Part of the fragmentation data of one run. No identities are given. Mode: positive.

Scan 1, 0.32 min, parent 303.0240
137.012 10
146.996 10
165.007 100
183.017 18
225.010 63

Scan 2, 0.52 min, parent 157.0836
79.021 100
140.143 11
157.084 25

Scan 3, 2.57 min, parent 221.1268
90.977 100
174.985 7
194.115 31
198.001 4
221.128 38

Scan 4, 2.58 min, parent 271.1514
165.088 100
195.099 23
271.151 96

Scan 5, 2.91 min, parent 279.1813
87.044 34
101.060 100

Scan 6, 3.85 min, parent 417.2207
85.029 8
259.107 100
287.103 20
417.227 52

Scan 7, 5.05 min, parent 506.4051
104.107 100
132.102 16
506.405 99

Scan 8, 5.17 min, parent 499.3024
155.107 4
211.113 5
214.122 7
228.138 41
238.123 11
246.149 6
256.133 100
260.165 10
266.118 5
274.143 17
284.128 28
288.159 37
302.139 23
316.154 65
320.185 18
327.289 17
334.165 8
348.179 34
358.202 5
362.159 12
390.227 12
422.252 10
499.306 4

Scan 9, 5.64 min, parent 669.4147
134.070 8
177.089 38
202.096 6
248.138 7
261.147 12
273.146 31
274.155 6
313.175 4
327.197 4
339.192 4
356.198 9
357.207 6
405.242 9
421.235 13
436.260 13
501.401 3
639.407 6
669.416 100

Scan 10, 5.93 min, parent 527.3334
89.060 9
133.086 6
186.128 5
187.111 5
196.112 7
214.122 45
215.106 7
232.133 6
242.117 100
244.132 7
260.127 23
270.112 28
274.143 34
288.123 26
288.195 7
292.154 8
302.139 63
306.135 5
306.171 4
316.191 16
320.148 17
334.164 5
344.185 18
348.146 24
348.216 31
376.212 28
390.264 6
408.239 10
436.235 6
450.284 10

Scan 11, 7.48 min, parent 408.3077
81.019 91
94.026 34
128.116 6
136.073 11
150.089 16
164.105 15
178.120 15
192.135 12
206.152 14
221.175 27
236.162 16
248.162 10
250.178 100
266.173 28
329.181 5
362.305 6
365.411 6
406.290 8

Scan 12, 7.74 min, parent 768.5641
86.097 18
125.000 5
146.982 21
184.073 100
585.481 8
709.474 7
768.553 6

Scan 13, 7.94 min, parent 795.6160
86.096 12
125.000 6
184.073 100
185.077 16

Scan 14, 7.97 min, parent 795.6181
86.097 11
125.000 6
184.073 100
185.077 18

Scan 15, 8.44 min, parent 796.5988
86.096 11
125.000 5
184.073 100
185.077 11
186.078 6

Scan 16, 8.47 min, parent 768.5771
86.096 16
125.000 5
146.982 11
184.073 100
585.483 5

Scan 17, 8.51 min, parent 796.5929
86.096 14
125.000 6
184.073 100
185.077 12
186.078 7

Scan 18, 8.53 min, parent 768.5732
86.097 15
125.000 5
146.982 18
184.073 100
585.482 6
709.474 5

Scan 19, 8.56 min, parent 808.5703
86.096 15
125.000 4
146.982 12
184.073 100
185.077 8
625.516 6
749.509 4
808.580 5

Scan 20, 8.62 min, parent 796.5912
86.096 12
125.000 5
184.073 100
185.077 12
186.078 5

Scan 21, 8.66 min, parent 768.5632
86.096 19
125.000 7
146.982 24
184.073 100
585.484 8
709.476 7
768.554 9

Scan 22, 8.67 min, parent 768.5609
86.096 18
125.000 6
146.982 23
184.073 100
563.503 5
585.484 10
709.477 10
768.553 10

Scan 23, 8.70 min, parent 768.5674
86.096 18
125.000 5
146.982 19
184.073 100
585.485 9
709.478 7
768.556 8

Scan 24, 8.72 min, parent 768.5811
86.096 14
125.000 6
146.982 11
184.073 100
585.483 4

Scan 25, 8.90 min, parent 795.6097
86.096 11
125.000 5
184.073 100
185.077 14

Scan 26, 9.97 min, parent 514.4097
109.065 54
137.059 6
153.055 9
155.070 4
181.049 100
199.060 15
255.122 20

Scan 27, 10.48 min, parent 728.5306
143.085 4
161.096 5
187.075 11
189.090 18
205.086 9
207.101 26
215.070 6
217.085 12
233.081 16
235.096 33
243.064 6
251.092 12
261.075 19
275.126 7
279.086 61
297.096 100
353.159 37
409.222 5
728.532 5

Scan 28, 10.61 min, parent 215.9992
87.977 100
173.988 55

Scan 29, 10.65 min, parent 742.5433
159.080 5
161.096 10
177.091 9
187.075 8
189.090 11
205.086 46
207.101 5
223.096 9
233.080 19
251.091 100
269.102 52
381.226 6

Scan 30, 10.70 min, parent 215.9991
87.977 100
173.988 61

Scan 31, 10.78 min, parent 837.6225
81.030 6
89.968 4
240.007 5
254.154 20
255.136 6
272.164 19
273.068 4
273.149 6
282.149 18
300.159 42
310.145 5
318.171 29
328.154 19
346.164 97
364.175 100
491.104 5
552.839 4
722.097 5
757.474 5

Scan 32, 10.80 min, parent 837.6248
245.153 4
254.153 20
255.139 8
256.170 4
272.164 13
273.149 10
282.149 18
300.159 31
301.144 5
318.171 26
319.154 6
328.154 11
346.165 100
364.174 78
476.302 4
701.649 4
779.044 5

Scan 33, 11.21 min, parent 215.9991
87.977 100
173.988 68

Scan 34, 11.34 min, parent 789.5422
145.171 4
189.091 7
207.102 8
233.079 8
235.096 8
279.086 15
297.096 10
455.194 5
474.572 5
505.280 8
617.401 10
677.419 8
729.523 17
789.542 100

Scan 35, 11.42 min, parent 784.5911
143.086 5
145.064 4
161.096 6
187.075 8
189.091 17
205.086 6
207.101 26
215.070 4
217.086 12
233.080 21
235.096 25
251.091 10
261.075 14
279.086 61
297.097 100
353.159 27

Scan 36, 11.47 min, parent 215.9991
87.977 100
173.988 61

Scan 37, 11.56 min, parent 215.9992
87.977 100
173.988 73

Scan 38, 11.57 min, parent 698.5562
135.080 8
153.054 13
161.060 8
163.075 31
179.070 6
181.049 70
181.085 10
191.070 7
207.065 26
209.081 35
225.076 5
235.060 22
253.070 100
271.081 6
309.133 22
327.143 11

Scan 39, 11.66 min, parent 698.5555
135.080 7
153.054 10
161.060 10
163.075 40
179.070 5
181.049 68
181.085 12
191.070 6
207.065 22
209.080 36
225.076 6
235.060 19
253.071 100
271.082 6
309.132 15
327.142 10

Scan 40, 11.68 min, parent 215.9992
87.977 100
173.989 73

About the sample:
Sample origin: Tunicata
Acquired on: Q Exactive
Study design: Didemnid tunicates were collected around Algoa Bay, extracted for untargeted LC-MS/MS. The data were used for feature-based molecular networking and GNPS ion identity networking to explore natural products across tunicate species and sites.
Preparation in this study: Frozen tunicate tissue extracted with dichloromethane-methanol (2:1); reverse phase C18 LC, ESI positive, Q Exactive.
Method: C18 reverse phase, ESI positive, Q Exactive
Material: tunicate tissue
Extract: dichloromethane-methanol (2:1)
Strain: Didemnum sp 006 RSA SPN Brightorangecrust
Title: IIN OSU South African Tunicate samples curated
